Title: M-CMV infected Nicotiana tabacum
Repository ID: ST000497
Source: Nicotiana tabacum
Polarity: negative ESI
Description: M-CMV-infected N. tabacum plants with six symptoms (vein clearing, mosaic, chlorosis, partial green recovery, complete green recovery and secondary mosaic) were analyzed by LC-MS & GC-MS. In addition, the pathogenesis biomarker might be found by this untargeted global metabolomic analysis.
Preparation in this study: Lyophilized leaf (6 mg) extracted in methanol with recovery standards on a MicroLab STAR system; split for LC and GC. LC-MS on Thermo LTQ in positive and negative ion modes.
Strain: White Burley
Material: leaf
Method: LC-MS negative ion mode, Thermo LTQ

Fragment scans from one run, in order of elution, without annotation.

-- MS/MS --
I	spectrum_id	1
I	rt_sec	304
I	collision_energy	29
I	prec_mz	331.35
"m/z","intensidade"
"313.21","999"
"314.25","249"
"331.25","236"

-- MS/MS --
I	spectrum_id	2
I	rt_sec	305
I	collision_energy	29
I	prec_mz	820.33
"m/z","intensidade"
"671.47","180"
"672.65","144"
"673.56","247"
"697.53","412"
"698.57","338"
"699.53","999"
"700.58","150"
"741.48","53"
"743.64","195"
"756.55","449"
"757.57","283"
"758.60","564"

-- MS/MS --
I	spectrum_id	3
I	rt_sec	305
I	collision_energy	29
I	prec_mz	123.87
"m/z","intensidade"
"59.88","44"
"61.78","296"
"79.60","282"
"82.99","16"
"90.69","372"
"94.87","44"
"123.72","999"

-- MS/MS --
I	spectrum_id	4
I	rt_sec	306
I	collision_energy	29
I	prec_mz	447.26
"m/z","intensidade"
"148.72","111"
"158.87","59"
"178.93","32"
"240.99","16"
"267.18","23"
"347.15","111"
"348.24","20"
"417.20","284"
"418.17","74"
"431.38","15"
"432.20","45"
"447.28","999"

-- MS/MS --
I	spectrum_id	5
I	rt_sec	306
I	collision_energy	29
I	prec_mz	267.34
"m/z","intensidade"
"96.90","44"
"123.00","116"
"124.88","115"
"127.03","323"
"136.79","47"
"138.78","104"
"140.95","80"
"142.91","417"
"150.98","48"
"184.95","83"
"223.13","732"
"224.20","124"
"231.20","41"
"249.16","999"
"250.29","146"

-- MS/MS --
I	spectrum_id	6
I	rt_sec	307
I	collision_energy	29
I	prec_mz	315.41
"m/z","intensidade"
"170.92","76"
"251.10","43"
"269.19","125"
"270.28","83"
"271.13","144"
"272.12","83"
"278.19","65"
"279.26","44"
"295.42","105"
"296.28","854"
"297.14","999"
"298.24","160"
"313.40","98"

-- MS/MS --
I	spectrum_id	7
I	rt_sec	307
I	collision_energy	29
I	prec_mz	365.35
"m/z","intensidade"
"347.23","999"
"348.36","181"

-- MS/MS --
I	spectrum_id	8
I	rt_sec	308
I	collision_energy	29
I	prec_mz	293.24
"m/z","intensidade"
"171.01","186"
"185.10","81"
"186.10","59"
"235.15","68"
"236.11","57"
"275.13","999"

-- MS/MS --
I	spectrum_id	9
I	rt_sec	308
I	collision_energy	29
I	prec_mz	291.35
"m/z","intensidade"
"124.92","64"
"170.98","103"
"185.11","999"
"186.15","100"
"193.10","68"
"197.09","146"
"209.18","77"
"247.19","181"
"273.17","528"
"274.22","103"
"275.20","56"
"289.27","62"

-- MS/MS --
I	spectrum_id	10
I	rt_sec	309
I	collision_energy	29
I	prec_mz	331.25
"m/z","intensidade"
"313.24","999"
"314.24","226"
"331.33","258"

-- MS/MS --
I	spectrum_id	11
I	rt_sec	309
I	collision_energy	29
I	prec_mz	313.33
"m/z","intensidade"
"155.07","44"
"157.06","54"
"171.02","226"
"201.13","200"
"251.31","54"
"267.28","43"
"269.22","253"
"270.29","45"
"277.23","217"
"293.19","87"
"294.10","57"
"295.18","999"
"296.25","234"

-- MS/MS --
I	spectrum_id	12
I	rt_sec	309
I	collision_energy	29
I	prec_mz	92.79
"m/z","intensidade"
"73.94","5"
"92.82","999"

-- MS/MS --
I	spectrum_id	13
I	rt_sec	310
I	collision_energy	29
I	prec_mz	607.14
"m/z","intensidade"
"435.20","41"
"463.19","45"
"477.10","46"
"505.01","55"
"519.10","158"
"523.10","999"
"537.13","708"
"547.09","188"
"565.32","314"

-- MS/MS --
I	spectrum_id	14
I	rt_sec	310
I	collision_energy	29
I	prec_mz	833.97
"m/z","intensidade"
"671.52","238"
"672.64","140"
"697.56","999"
"698.62","384"
"699.49","58"
"711.59","114"
"712.60","56"
"741.60","69"
"742.71","47"
"756.54","985"
"757.57","466"
"770.90","64"
"771.74","42"

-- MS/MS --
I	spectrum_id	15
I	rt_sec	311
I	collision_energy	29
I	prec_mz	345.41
"m/z","intensidade"
"313.35","999"
"314.35","212"
"327.26","42"
"331.34","276"
"332.29","82"

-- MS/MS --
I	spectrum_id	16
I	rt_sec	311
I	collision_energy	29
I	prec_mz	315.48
"m/z","intensidade"
"170.97","62"
"279.30","68"
"295.30","61"
"297.19","999"
"298.25","191"
"311.18","43"
"313.26","52"

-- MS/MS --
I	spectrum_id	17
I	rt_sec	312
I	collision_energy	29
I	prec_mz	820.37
"m/z","intensidade"
"671.49","151"
"672.57","117"
"673.51","259"
"697.66","388"
"698.73","333"
"699.62","999"
"700.66","176"
"741.55","52"
"742.76","68"
"743.51","135"
"756.66","344"
"757.65","228"
"758.74","519"

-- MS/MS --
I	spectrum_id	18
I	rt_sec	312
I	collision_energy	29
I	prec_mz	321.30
"m/z","intensidade"
"165.01","60"
"263.14","55"
"277.13","177"
"303.23","999"

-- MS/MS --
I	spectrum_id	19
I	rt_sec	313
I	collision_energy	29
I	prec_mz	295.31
"m/z","intensidade"
"170.98","648"
"171.91","46"
"179.04","53"
"186.16","41"
"195.10","74"
"277.21","999"
"278.20","127"

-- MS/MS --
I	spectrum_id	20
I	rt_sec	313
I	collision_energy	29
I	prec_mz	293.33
"m/z","intensidade"
"124.95","70"
"140.97","42"
"148.94","84"
"185.03","999"
"186.10","99"
"196.96","378"
"209.05","78"
"236.07","109"
"249.14","106"
"275.21","251"

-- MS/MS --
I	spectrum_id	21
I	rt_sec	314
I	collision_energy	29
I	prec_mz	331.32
"m/z","intensidade"
"299.22","99"
"313.36","999"
"314.35","216"
"331.31","245"

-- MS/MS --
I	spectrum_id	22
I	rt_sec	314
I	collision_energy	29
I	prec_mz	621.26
"m/z","intensidade"
"519.16","47"
"536.99","999"
"551.14","152"
"560.98","63"
"579.29","120"

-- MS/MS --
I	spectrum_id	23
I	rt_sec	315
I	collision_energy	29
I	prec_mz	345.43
"m/z","intensidade"
"313.21","999"
"314.24","253"
"331.28","281"
"332.33","63"

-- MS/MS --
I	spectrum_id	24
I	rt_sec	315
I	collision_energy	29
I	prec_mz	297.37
"m/z","intensidade"
"168.97","403"
"170.14","41"
"183.07","57"
"251.26","44"
"279.19","999"
"280.24","179"

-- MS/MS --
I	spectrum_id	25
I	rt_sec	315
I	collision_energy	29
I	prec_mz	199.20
"m/z","intensidade"
"181.03","9"
"199.11","999"

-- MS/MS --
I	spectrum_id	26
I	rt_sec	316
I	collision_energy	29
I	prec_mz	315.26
"m/z","intensidade"
"296.32","112"
"297.11","999"
"298.24","226"

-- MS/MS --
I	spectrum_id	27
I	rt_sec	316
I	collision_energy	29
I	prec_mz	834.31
"m/z","intensidade"
"671.40","237"
"672.51","288"
"673.55","205"
"685.68","67"
"697.57","719"
"698.57","574"
"699.59","999"
"700.59","377"
"701.77","187"
"702.74","74"
"711.60","154"
"712.73","108"
"713.64","74"
"741.49","108"
"742.79","380"
"743.70","239"
"756.69","860"
"757.69","636"
"758.71","417"
"770.54","126"
"771.88","59"

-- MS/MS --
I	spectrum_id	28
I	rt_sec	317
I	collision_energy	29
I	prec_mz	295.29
"m/z","intensidade"
"124.98","116"
"136.97","62"
"138.94","124"
"140.91","125"
"151.05","227"
"155.04","518"
"171.05","155"
"184.97","125"
"235.18","62"
"251.16","999"
"252.14","218"
"259.27","81"
"277.25","608"
"278.26","102"

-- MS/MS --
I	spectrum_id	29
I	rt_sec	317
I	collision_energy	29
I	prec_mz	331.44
"m/z","intensidade"
"313.31","999"
"314.30","230"
"331.31","252"

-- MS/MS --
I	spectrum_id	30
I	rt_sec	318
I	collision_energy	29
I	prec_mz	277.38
"m/z","intensidade"
"233.07","999"
"234.14","167"

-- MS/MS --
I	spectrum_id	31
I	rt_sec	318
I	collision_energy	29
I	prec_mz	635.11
"m/z","intensidade"
"533.20","46"
"551.09","999"
"593.19","92"

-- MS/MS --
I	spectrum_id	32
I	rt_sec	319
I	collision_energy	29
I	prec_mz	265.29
"m/z","intensidade"
"96.83","999"

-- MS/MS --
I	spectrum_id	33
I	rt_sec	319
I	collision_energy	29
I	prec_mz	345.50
"m/z","intensidade"
"313.20","999"
"314.31","226"
"331.25","266"
"332.32","72"

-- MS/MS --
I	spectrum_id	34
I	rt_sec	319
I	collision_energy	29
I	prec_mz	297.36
"m/z","intensidade"
"139.07","38"
"155.09","36"
"156.90","51"
"169.98","21"
"171.02","21"
"182.92","472"
"183.83","212"
"184.92","23"
"197.09","23"
"198.04","56"
"199.10","55"
"233.03","42"
"252.54","29"
"253.27","157"
"254.27","41"
"278.27","21"
"279.28","193"
"280.61","79"
"282.04","19"
"297.14","999"

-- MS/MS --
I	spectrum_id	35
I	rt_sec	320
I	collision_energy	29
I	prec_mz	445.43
"m/z","intensidade"
"191.05","135"
"295.25","67"
"313.26","999"
"314.27","207"
"331.29","198"
"415.41","396"
"416.30","127"
"427.44","154"
"428.46","60"

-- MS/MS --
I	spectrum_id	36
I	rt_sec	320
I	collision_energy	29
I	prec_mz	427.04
"m/z","intensidade"
"213.08","999"

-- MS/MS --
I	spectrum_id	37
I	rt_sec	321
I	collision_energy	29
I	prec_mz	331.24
"m/z","intensidade"
"313.29","999"
"314.24","233"
"331.29","253"

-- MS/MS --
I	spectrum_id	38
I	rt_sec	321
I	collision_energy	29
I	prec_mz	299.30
"m/z","intensidade"
"142.06","56"
"143.08","59"
"156.93","130"
"171.01","371"
"171.96","280"
"173.06","57"
"213.42","54"
"227.20","76"
"237.06","48"
"253.15","199"
"254.27","333"
"267.16","109"
"280.11","999"
"281.19","283"
"282.14","141"
"283.03","129"
"284.11","85"
"297.72","64"
"299.35","135"

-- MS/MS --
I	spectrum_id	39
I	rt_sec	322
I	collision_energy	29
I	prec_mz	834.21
"m/z","intensidade"
"671.45","198"
"672.50","107"
"697.58","455"
"698.49","323"
"699.63","366"
"700.72","999"
"701.69","480"
"702.68","123"
"711.65","109"
"712.67","60"
"741.76","222"
"742.77","918"
"743.75","404"
"744.71","131"
"756.64","500"
"757.69","370"
"758.71","46"
"770.47","80"

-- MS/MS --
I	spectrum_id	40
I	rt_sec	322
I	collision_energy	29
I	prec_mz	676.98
"m/z","intensidade"
"509.21","66"
"533.16","54"
"593.05","999"
"635.22","108"

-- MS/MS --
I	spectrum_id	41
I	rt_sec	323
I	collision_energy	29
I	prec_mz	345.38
"m/z","intensidade"
"313.26","999"
"314.28","220"
"331.29","270"
"332.26","69"

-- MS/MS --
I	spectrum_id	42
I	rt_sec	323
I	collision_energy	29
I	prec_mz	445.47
"m/z","intensidade"
"191.06","121"
"295.37","47"
"313.32","999"
"314.27","225"
"331.29","189"
"332.27","46"
"415.41","363"
"416.40","128"
"427.48","142"
"428.43","51"

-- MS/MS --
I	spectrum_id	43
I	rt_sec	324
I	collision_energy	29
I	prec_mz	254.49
"m/z","intensidade"
"209.13","15"
"233.27","47"
"234.39","275"
"235.37","55"
"237.34","21"
"254.26","999"

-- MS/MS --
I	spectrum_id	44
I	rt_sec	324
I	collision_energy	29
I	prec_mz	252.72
"m/z","intensidade"
"231.39","87"
"232.09","71"
"233.26","999"
"234.30","203"
"252.49","655"

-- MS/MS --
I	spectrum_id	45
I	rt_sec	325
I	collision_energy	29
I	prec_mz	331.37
"m/z","intensidade"
"313.31","999"
"314.25","245"
"331.36","251"

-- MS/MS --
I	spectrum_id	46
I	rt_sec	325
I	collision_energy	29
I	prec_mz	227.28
"m/z","intensidade"
"198.19","5"
"208.14","20"
"209.07","35"
"227.22","999"

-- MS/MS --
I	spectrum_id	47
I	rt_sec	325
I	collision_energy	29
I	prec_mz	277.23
"m/z","intensidade"
"179.20","54"
"233.24","999"
"234.32","165"
"259.18","359"
"260.26","68"
"275.19","279"

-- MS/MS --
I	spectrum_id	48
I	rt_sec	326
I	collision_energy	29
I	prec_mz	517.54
"m/z","intensidade"
"385.35","638"
"386.44","195"
"427.45","999"
"428.35","289"
"517.52","53"

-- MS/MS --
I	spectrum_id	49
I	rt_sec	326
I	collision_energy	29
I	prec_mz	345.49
"m/z","intensidade"
"313.36","999"
"314.36","215"
"331.33","282"
"332.31","76"

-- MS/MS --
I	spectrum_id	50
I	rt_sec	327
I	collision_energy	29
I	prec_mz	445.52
"m/z","intensidade"
"190.98","120"
"295.27","53"
"313.33","999"
"314.30","220"
"331.25","185"
"332.40","47"
"415.39","409"
"416.42","133"
"427.36","135"
"428.46","48"

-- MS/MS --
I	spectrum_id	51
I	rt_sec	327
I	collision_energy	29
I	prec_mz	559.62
"m/z","intensidade"
"427.43","999"
"428.39","311"

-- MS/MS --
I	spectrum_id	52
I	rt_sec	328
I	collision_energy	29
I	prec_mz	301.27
"m/z","intensidade"
"132.52","72"
"136.73","56"
"168.44","111"
"169.09","234"
"213.12","380"
"217.04","102"
"240.24","52"
"253.32","59"
"254.40","406"
"255.24","76"
"256.58","120"
"257.20","457"
"258.10","139"
"269.05","154"
"270.26","68"
"273.23","150"
"282.05","188"
"283.19","224"
"284.26","78"
"286.14","999"
"287.23","124"
"301.44","98"

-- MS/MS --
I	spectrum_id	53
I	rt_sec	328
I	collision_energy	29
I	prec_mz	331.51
"m/z","intensidade"
"313.30","999"
"314.25","222"
"331.35","260"

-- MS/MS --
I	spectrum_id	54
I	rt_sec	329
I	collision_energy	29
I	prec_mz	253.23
"m/z","intensidade"
"235.12","999"
"236.27","151"
"253.32","179"

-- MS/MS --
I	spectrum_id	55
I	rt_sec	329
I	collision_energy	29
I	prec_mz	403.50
"m/z","intensidade"
"148.93","105"
"313.31","788"
"314.43","186"
"331.28","164"
"387.33","999"
"388.40","309"

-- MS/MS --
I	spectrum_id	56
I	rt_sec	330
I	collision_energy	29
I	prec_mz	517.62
"m/z","intensidade"
"385.36","630"
"386.42","200"
"427.37","999"
"428.53","320"
"487.47","46"
"517.53","72"

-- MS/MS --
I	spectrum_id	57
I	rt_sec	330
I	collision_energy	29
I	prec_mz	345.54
"m/z","intensidade"
"313.20","999"
"314.27","240"
"331.29","276"
"332.31","77"

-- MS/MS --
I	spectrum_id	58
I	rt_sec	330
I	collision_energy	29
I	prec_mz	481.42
"m/z","intensidade"
"245.08","160"
"253.14","44"
"409.38","999"
"410.43","126"

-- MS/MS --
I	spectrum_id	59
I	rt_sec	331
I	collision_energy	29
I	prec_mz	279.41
"m/z","intensidade"
"261.25","999"
"262.25","170"

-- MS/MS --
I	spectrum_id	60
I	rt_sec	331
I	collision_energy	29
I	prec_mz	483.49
"m/z","intensidade"
"152.83","213"
"226.98","141"
"255.23","999"
"256.21","169"

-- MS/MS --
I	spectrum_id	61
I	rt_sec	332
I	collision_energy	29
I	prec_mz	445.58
"m/z","intensidade"
"190.95","113"
"295.18","57"
"313.29","999"
"314.39","210"
"331.36","186"
"332.41","46"
"415.34","376"
"416.42","119"
"427.36","129"
"428.55","48"

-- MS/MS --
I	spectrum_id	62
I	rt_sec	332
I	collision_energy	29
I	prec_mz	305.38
"m/z","intensidade"
"287.21","999"

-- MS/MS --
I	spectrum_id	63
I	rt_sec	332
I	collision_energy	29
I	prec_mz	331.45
"m/z","intensidade"
"313.25","999"
"314.30","229"
"331.22","254"
